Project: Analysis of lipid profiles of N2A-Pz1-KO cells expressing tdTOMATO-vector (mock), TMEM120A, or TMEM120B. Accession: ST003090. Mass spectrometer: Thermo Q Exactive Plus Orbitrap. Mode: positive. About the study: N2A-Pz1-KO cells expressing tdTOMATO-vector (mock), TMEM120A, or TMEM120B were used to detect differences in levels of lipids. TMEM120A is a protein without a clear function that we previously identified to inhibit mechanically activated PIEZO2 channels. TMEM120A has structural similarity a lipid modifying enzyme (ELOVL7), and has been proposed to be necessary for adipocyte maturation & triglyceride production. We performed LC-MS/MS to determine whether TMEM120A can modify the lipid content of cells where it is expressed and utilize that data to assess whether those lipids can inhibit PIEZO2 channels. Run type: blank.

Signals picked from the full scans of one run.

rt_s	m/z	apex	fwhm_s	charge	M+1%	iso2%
932	392.2273	1.6e4	38	-	-	-
932	451.9084	1.4e4	6	-	-	-
932	496.5084	2.9e4	11	1	42	-
932	748.7895	1.6e4	18	-	-	-
932	348.2739	1.6e4	16	-	-	-
933	698.6649	3.6e4	10	1	50	-
933	708.7220	2.6e4	8	-	-	-
933	752.7482	2.5e4	11	1	50	-
933	678.7116	2.4e4	21	1	54	-
933	494.4112	1.4e4	17	-	-	-
933	358.1499	1.4e4	10	-	-	-
933	522.5241	5.5e4	12	-	-	-
933	561.5965	3.1e4	19	1	46	-
934	567.9142	3.8e4	16	-	-	-
934	750.6387	3.2e4	12	-	-	-
934	505.4973	2.2e4	10	-	-	-
934	738.6599	2.2e4	6	-	-	-
935	383.3302	2.7e4	34	-	-	-
935	717.5995	1.6e4	5	-	-	-
935	442.3371	1.4e4	4	-	-	-
935	512.4668	1.4e4	7	-	-	-
936	842.7069	1.7e4	12	-	-	-
936	409.3824	1.4e4	12	-	-	-
937	625.0456	4.1e4	445	-	-	-
937	737.6341	1.6e4	6	-	-	-
937	545.4603	1.6e4	3	-	-	-
937	546.3999	1.4e4	5	-	-	-
937	523.5277	2.6e4	11	-	-	-
937	396.3315	2.5e4	242	-	-	-
938	796.7380	1.9e4	18	-	-	-
938	315.2526	1.7e4	41	-	-	-
938	449.0197	1.7e4	295	-	-	-
938	928.7720	1.6e4	15	-	-	-
938	710.7740	1.6e4	8	-	-	-
938	635.9892	1.5e4	30	-	-	-
938	725.7930	1.5e4	8	-	-	-
938	510.5240	3.2e4	12	1	34	-
938	505.3559	1.5e4	22	-	-	-
939	548.5391	3.7e4	12	1	43	-
939	764.6752	2.0e4	12	-	-	-
939	580.6388	1.7e4	20	-	-	-
939	610.9681	1.4e4	6	-	-	-
940	594.6542	3.2e4	15	1	53	-
940	589.6276	2.2e4	26	-	-	-
940	712.6802	2.1e4	9	-	-	-
940	724.7536	1.9e4	11	-	-	-
940	476.3214	1.5e4	15	-	-	-
940	413.2165	1.4e4	20	-	-	-
940	310.2008	1.4e4	6	-	-	-
940	493.4973	2.4e4	11	-	-	-
940	394.2378	1.4e4	16	-	-	-
940	665.4593	1.4e4	12	-	-	-
941	726.6598	2.6e4	16	-	-	-
941	724.7897	2.6e4	13	-	-	-
941	612.5918	2.1e4	22	-	-	-
941	462.3688	1.7e4	59	-	-	-
941	661.6851	1.5e4	10	-	-	-
941	450.3572	1.4e4	8	-	-	-
941	305.2511	1.7e4	3	-	-	-
941	722.7376	1.7e4	13	-	-	-
941	446.3472	1.5e4	37	-	-	-
941	907.2591	1.4e4	6	-	-	-
942	626.6076	1.9e4	17	-	-	-
942	316.2478	1.7e4	82	-	-	-
943	504.3526	4.6e4	212	-	-	-
943	504.9303	4.1e4	425	-	-	-
943	398.3736	1.6e4	11	-	-	-
944	561.9157	3.8e4	446	-	-	-
944	752.6750	2.2e4	13	-	-	-
944	486.4512	1.5e4	16	-	-	-
944	536.5396	4.2e4	13	1	38	-
944	734.6320	2.0e4	60	-	-	-
944	514.3370	1.9e4	123	-	-	-
944	738.7690	1.5e4	18	-	-	-
944	465.2955	1.4e4	30	-	-	-
944	517.2115	1.4e4	8	-	-	-
944	956.6754	1.4e4	7	-	-	-
945	721.4769	1.9e4	14	-	-	-
945	414.3574	1.5e4	35	-	-	-
945	536.0350	1.4e4	31	-	-	-
945	496.5447	3.4e4	11	1	43	-
945	442.3005	1.5e4	33	-	-	-
946	501.5001	1.8e4	7	-	-	-
946	562.5551	1.6e4	11	-	-	-
947	741.6787	5.1e4	12	-	-	-
947	310.2302	1.6e4	12	-	-	-
947	483.4080	1.4e4	5	-	-	-
948	422.3835	2.4e4	148	-	-	-
948	780.7793	1.4e4	5	-	-	-
948	479.5181	2.5e4	11	-	-	-
948	706.7427	2.4e4	22	1	51	-
948	446.3108	1.7e4	8	-	-	-
948	452.3213	1.7e4	29	-	-	-
948	538.5384	1.6e4	8	-	-	-
949	603.6431	2.2e4	20	-	-	-
949	742.6819	1.6e4	3	-	-	-
949	335.1191	1.5e4	5	-	-	-
949	565.9909	2.7e4	433	-	-	-
949	778.6908	2.5e4	13	-	-	-
949	726.6963	2.3e4	12	-	-	-
949	381.3511	1.4e4	11	-	-	-
949	305.2511	1.4e4	11	-	-	-
950	597.0144	5.8e4	436	-	-	-
950	332.3307	5.2e4	447	-	-	-
950	567.9137	3.9e4	11	-	-	-
950	736.7533	2.4e4	15	-	-	-
950	628.5868	2.2e4	23	-	-	-
950	640.6232	1.6e4	12	-	-	-
950	340.2688	1.4e4	30	-	-	-
950	766.6911	4.1e4	13	1	67	-
950	575.6119	1.5e4	23	-	-	-
951	824.7694	1.9e4	21	-	-	-
951	720.7585	1.8e4	34	1	63	-
951	529.4941	1.8e4	12	-	-	-
951	623.9722	4.2e4	433	-	-	-
951	956.8034	2.2e4	15	-	-	-
951	870.7381	2.0e4	15	-	-	-
951	692.7270	1.8e4	26	-	-	-
951	510.5605	1.4e4	10	-	-	-
952	507.5132	4.2e4	9	-	-	-
952	442.3370	1.4e4	32	-	-	-
952	413.2165	1.4e4	8	-	-	-
952	555.5105	3.3e4	11	1	42	-
952	607.9577	3.1e4	442	-	-	-
952	1132.1012	1.6e4	20	-	-	-
952	417.3763	1.5e4	54	-	-	-
953	372.1656	1.5e4	3	-	-	-
954	754.6911	5.2e4	13	1	54	-
954	804.7067	1.9e4	11	-	-	-
954	766.8367	1.8e4	15	1	75	-
955	533.5288	4.7e4	10	1	36	-
955	622.6854	1.6e4	20	-	-	-
955	622.9745	5.4e4	517	-	-	-
955	1131.0979	2.3e4	18	-	-	-
955	871.7418	1.4e4	9	-	-	-
956	567.9145	3.5e4	6	-	-	-
956	1158.1171	3.1e4	17	-	-	-
956	476.3215	1.5e4	6	-	-	-
956	681.4827	1.4e4	4	-	-	-
957	651.7201	3.2e4	13	-	-	-
957	370.2947	1.6e4	44	-	-	-
957	539.5589	1.5e4	11	-	-	-
958	576.5708	4.9e4	11	1	41	-
958	1157.1136	3.4e4	21	-	-	-
958	567.9124	3.3e4	5	-	-	-
958	654.6388	1.8e4	11	-	-	-
958	636.7011	3.4e4	14	1	47	-
958	393.8387	1.5e4	25	-	-	-
959	538.5553	4.3e4	15	-	-	-
959	521.5289	2.4e4	15	-	-	-
959	337.3289	1.7e4	36	-	-	-
959	547.5443	1.5e4	10	-	-	-
959	1184.1329	1.5e4	4	-	-	-
960	567.9145	3.4e4	6	-	-	-
960	386.3258	1.4e4	4	-	-	-
961	531.5107	2.6e4	17	-	-	-
961	348.2740	1.4e4	13	-	-	-
961	818.7223	3.6e4	13	-	-	-
962	500.3214	2.1e4	176	-	-	-
962	446.3108	1.5e4	24	-	-	-
962	329.2423	1.5e4	10	-	-	-
962	311.3133	1.5e4	18	-	-	-
962	349.1347	1.4e4	4	-	-	-
962	394.2377	1.4e4	26	-	-	-
962	455.2980	1.4e4	17	-	-	-
963	958.6910	2.5e4	10	1	79	-
963	819.7256	2.2e4	12	-	-	-
964	490.2643	1.6e4	372	-	-	-
964	524.5762	2.9e4	11	-	-	-
964	363.2306	2.4e4	119	-	-	-
964	334.2017	1.6e4	80	-	-	-
964	631.6745	1.4e4	17	-	-	-
965	335.1190	1.5e4	20	-	-	-
965	764.7845	1.4e4	11	-	-	-
965	543.4549	4.3e4	215	-	-	-
965	567.9117	3.3e4	13	-	-	-
965	838.7852	1.7e4	13	-	-	-
965	305.2511	1.5e4	33	-	-	-
965	512.4669	1.5e4	16	-	-	-
966	468.3891	3.9e4	372	-	-	-
966	1057.9060	3.2e4	11	-	-	-
966	773.6620	2.0e4	13	-	-	-
966	656.6180	2.0e4	16	-	-	-
967	579.9264	2.6e4	428	-	-	-
967	507.5496	1.9e4	15	-	-	-
967	852.8007	1.7e4	22	-	-	-
967	526.5554	1.6e4	13	-	-	-
968	700.6264	3.3e4	11	1	42	-
968	478.4462	1.9e4	105	-	-	-
968	748.7896	1.8e4	21	-	-	-
968	590.5863	1.6e4	10	-	-	-
968	360.3619	1.5e4	21	-	-	-
968	898.7695	2.8e4	13	1	72	-
968	984.8345	1.6e4	17	-	-	-
968	486.4512	1.5e4	22	-	-	-
968	536.0349	1.4e4	14	-	-	-
969	770.7141	2.2e4	10	-	-	-
969	494.4112	1.6e4	43	-	-	-
969	645.6900	1.6e4	18	-	-	-
969	1137.9020	1.5e4	9	-	-	-
969	568.3474	3.0e4	187	-	-	-
969	426.2633	2.1e4	202	-	-	-
969	565.5656	1.7e4	73	-	-	-
969	316.2842	1.6e4	60	-	-	-
969	505.8892	1.4e4	35	-	-	-
970	464.4305	1.9e4	229	-	-	-
970	799.6775	1.6e4	9	-	-	-
970	314.2685	1.4e4	20	-	-	-
970	832.7379	3.5e4	12	1	39	-
970	433.3300	1.7e4	17	-	-	-
970	483.4082	1.5e4	30	-	-	-
970	329.2466	1.4e4	10	-	-	-
971	535.5444	3.5e4	13	1	43	-
971	557.5260	2.1e4	15	1	49	-
971	331.2950	1.5e4	10	-	-	-
971	668.6544	1.4e4	10	-	-	-
972	534.9619	1.6e4	11	-	-	-
972	517.2116	1.5e4	35	-	-	-
972	553.8936	1.4e4	5	-	-	-
973	561.5601	2.5e4	12	1	57	-
973	474.3790	2.1e4	164	-	-	-
973	822.7466	1.4e4	8	-	-	-
973	392.2273	1.4e4	12	-	-	-
974	787.6778	1.7e4	11	-	-	-
974	593.9058	5.4e4	436	-	-	-
974	583.5419	2.3e4	10	-	-	-
974	598.0165	2.2e4	171	-	-	-
975	604.6019	3.1e4	12	1	52	-
975	491.3405	1.5e4	23	-	-	-
976	821.7413	5.2e4	15	-	-	-
976	628.4987	1.6e4	53	-	-	-
976	372.1656	1.4e4	17	-	-	-
976	584.5970	2.1e4	10	-	-	-
976	311.3132	1.4e4	61	-	-	-
977	363.1959	3.3e4	466	-	-	-
977	335.1992	2.4e4	128	-	-	-
977	813.6933	1.7e4	10	-	-	-
977	825.6931	1.5e4	11	-	-	-
977	417.2460	1.5e4	23	-	-	-
977	552.6073	1.4e4	7	-	-	-
977	554.3318	2.7e4	283	-	-	-
977	682.6700	1.6e4	8	-	-	-
978	664.7324	1.9e4	20	-	-	-
979	469.4029	5.8e4	256	-	-	-
979	566.5865	4.2e4	15	1	42	-
979	567.9143	3.5e4	13	-	-	-
979	452.3213	1.5e4	22	-	-	-
979	455.2981	1.5e4	20	-	-	-
980	847.7569	2.2e4	15	-	-	-
980	571.5416	1.4e4	9	-	-	-
980	809.7413	5.7e4	12	-	-	-
980	678.7478	2.9e4	21	1	52	-
980	693.7668	2.9e4	12	-	-	-
980	322.2584	1.4e4	8	-	-	-
981	549.5599	2.1e4	14	-	-	-
981	562.9932	1.7e4	113	-	-	-
982	846.7535	4.3e4	14	-	-	-
982	802.6967	2.1e4	12	-	-	-
982	569.9044	1.5e4	10	-	-	-
982	592.6021	4.2e4	11	-	-	-
982	567.9145	3.9e4	6	-	-	-
982	872.7691	2.1e4	17	-	-	-
983	582.9988	2.3e4	426	-	-	-
983	866.8164	1.8e4	18	1	81	-
983	460.1337	1.7e4	209	-	-	-
983	960.7066	3.1e4	12	-	-	-
983	898.7859	2.1e4	15	1	67	-
983	369.3834	1.4e4	9	-	-	-
984	801.6933	3.7e4	10	-	-	-
984	593.6061	1.6e4	10	-	-	-
985	313.2342	1.4e4	16	-	-	-
985	961.7100	2.1e4	16	-	-	-
985	873.7723	1.4e4	11	-	-	-
986	358.1499	1.5e4	36	-	-	-
986	349.1801	3.9e4	450	-	-	-
986	435.3143	2.0e4	289	-	-	-
987	926.8003	1.6e4	9	1	90	-
987	861.7725	1.5e4	13	-	-	-
987	402.2845	1.4e4	12	-	-	-
987	441.2826	1.9e4	157	-	-	-
987	696.6856	1.7e4	13	-	-	-
987	554.5865	1.5e4	10	-	-	-
988	827.7092	2.4e4	12	-	-	-
988	400.3495	1.4e4	11	-	-	-
988	559.5421	1.4e4	4	-	-	-
988	536.0349	1.5e4	13	-	-	-
988	321.3148	1.4e4	29	-	-	-
989	340.2689	1.4e4	30	-	-	-
989	394.2435	1.4e4	11	-	-	-
989	417.3762	1.4e4	7	-	-	-
989	581.6056	2.3e4	14	-	-	-
989	420.4041	1.7e4	56	-	-	-
989	828.7122	1.5e4	8	-	-	-
989	446.3472	1.5e4	182	-	-	-
990	394.3004	1.5e4	25	-	-	-
990	346.3310	1.5e4	12	-	-	-
990	370.3544	3.7e4	18	-	-	-
990	567.9129	3.5e4	10	-	-	-
990	860.7691	2.2e4	15	-	-	-
990	585.5573	1.6e4	11	-	-	-
990	482.3377	1.5e4	40	-	-	-
991	880.8318	2.2e4	20	1	54	-
991	563.5757	2.0e4	16	-	-	-
991	897.8387	1.9e4	15	-	-	-
991	503.4136	1.8e4	222	-	-	-
991	483.4080	1.5e4	6	-	-	-
991	580.6022	5.0e4	13	-	-	-
991	517.2116	1.4e4	12	-	-	-
992	815.7092	2.3e4	11	1	58	-
992	388.2687	1.4e4	15	-	-	-
992	567.9132	3.4e4	12	-	-	-
993	678.0361	2.5e4	366	-	-	-
993	589.5915	1.5e4	13	-	-	-
994	618.9796	2.1e4	113	-	-	-
994	436.2846	1.4e4	19	-	-	-
994	607.6211	3.4e4	14	-	-	-
995	894.8901	1.9e4	12	-	-	-
995	517.4296	1.8e4	174	-	-	-
995	433.3300	1.6e4	34	-	-	-
996	875.7881	2.9e4	13	-	-	-
996	370.2947	1.5e4	22	-	-	-
996	611.5729	1.4e4	13	-	-	-
997	462.3058	1.5e4	6	-	-	-
997	837.7726	4.7e4	13	-	-	-
997	874.7848	4.6e4	13	-	-	-
998	405.2992	1.5e4	18	-	-	-
998	841.7245	1.4e4	8	-	-	-
999	900.8006	4.3e4	12	1	65	-
999	344.2277	2.7e4	31	-	-	-
999	400.3781	1.4e4	2	-	-	-
999	372.1655	1.4e4	23	-	-	-
1000	335.1647	4.2e4	433	-	-	-
1000	567.9140	3.2e4	7	-	-	-
1000	392.9932	2.0e4	403	-	-	-
1000	1090.0907	1.7e4	16	-	-	-
1000	417.2459	1.4e4	5	-	-	-
1000	734.8103	4.9e4	17	1	56	-
1000	314.3412	2.0e4	371	-	-	-
1000	446.3107	1.5e4	22	-	-	-
1000	632.6331	1.4e4	15	-	-	-
1000	315.2525	1.4e4	17	-	-	-
1001	594.6177	2.9e4	17	1	52	-
1001	963.7254	1.6e4	17	-	-	-
1002	862.7848	3.6e4	15	1	70	-
1002	664.0206	1.8e4	385	-	-	-
1002	577.5913	1.4e4	12	-	-	-
1003	720.7948	2.6e4	19	-	-	-
1003	620.6332	2.4e4	15	-	-	-
1003	533.9203	1.6e4	220	-	-	-
1003	508.4567	1.4e4	25	-	-	-
1003	1089.0873	2.1e4	17	-	-	-
1003	512.4668	1.5e4	18	-	-	-
1003	349.1347	1.4e4	33	-	-	-
1004	962.7221	2.1e4	18	-	-	-
1004	1116.1062	1.8e4	21	-	-	-
1004	398.3413	1.7e4	148	-	-	-
1004	908.8632	1.4e4	13	-	-	-
1004	331.3395	1.4e4	42	-	-	-
1005	527.4343	1.4e4	11	-	-	-
1005	829.7246	4.0e4	12	1	52	-
1005	894.8474	2.0e4	20	-	-	-
1006	370.2948	1.6e4	184	-	-	-
1006	392.2273	1.6e4	74	-	-	-
1007	567.9137	2.9e4	4	-	-	-
1007	1115.1030	2.4e4	20	-	-	-
1007	721.7981	1.6e4	19	-	-	-
1008	321.1837	1.9e4	161	-	-	-
1008	610.9681	1.8e4	211	-	-	-
1008	388.2688	1.5e4	8	-	-	-
1010	349.2149	2.4e4	120	-	-	-
1010	330.2634	1.6e4	5	-	-	-
1011	881.7558	1.6e4	11	-	-	-
1011	567.9141	3.4e4	5	-	-	-
1011	878.8078	1.8e4	11	-	-	-
1011	840.7914	1.6e4	12	-	-	-
1012	452.3214	1.5e4	285	-	-	-
1012	335.1190	1.5e4	79	-	-	-
1012	907.7714	1.7e4	12	1	64	-
1012	442.3369	1.5e4	156	-	-	-
1012	594.9072	1.5e4	169	-	-	-
1013	494.4112	1.7e4	118	-	-	-
1013	433.3301	1.5e4	4	-	-	-
1014	1056.9026	2.9e4	12	1	52	-
1014	435.0403	2.0e4	153	-	-	-
1014	567.9126	3.4e4	4	-	-	-
1014	317.3239	1.7e4	291	-	-	-
1014	337.3289	1.5e4	32	-	-	-
1015	839.7882	4.4e4	14	-	-	-
1015	591.6070	1.6e4	13	-	-	-
1015	321.2394	1.5e4	44	-	-	-
1015	1055.8991	3.1e4	13	-	-	-
1016	608.6334	3.6e4	16	1	48	-
1016	456.3907	2.4e4	70	-	-	-
1016	348.2739	1.4e4	20	-	-	-
1017	634.6490	2.6e4	13	1	56	-
1017	531.4450	2.5e4	212	-	-	-
1017	473.3767	2.4e4	276	-	-	-
1017	865.8039	2.2e4	12	-	-	-
1018	567.9135	3.1e4	5	-	-	-
1018	448.2325	1.4e4	17	-	-	-
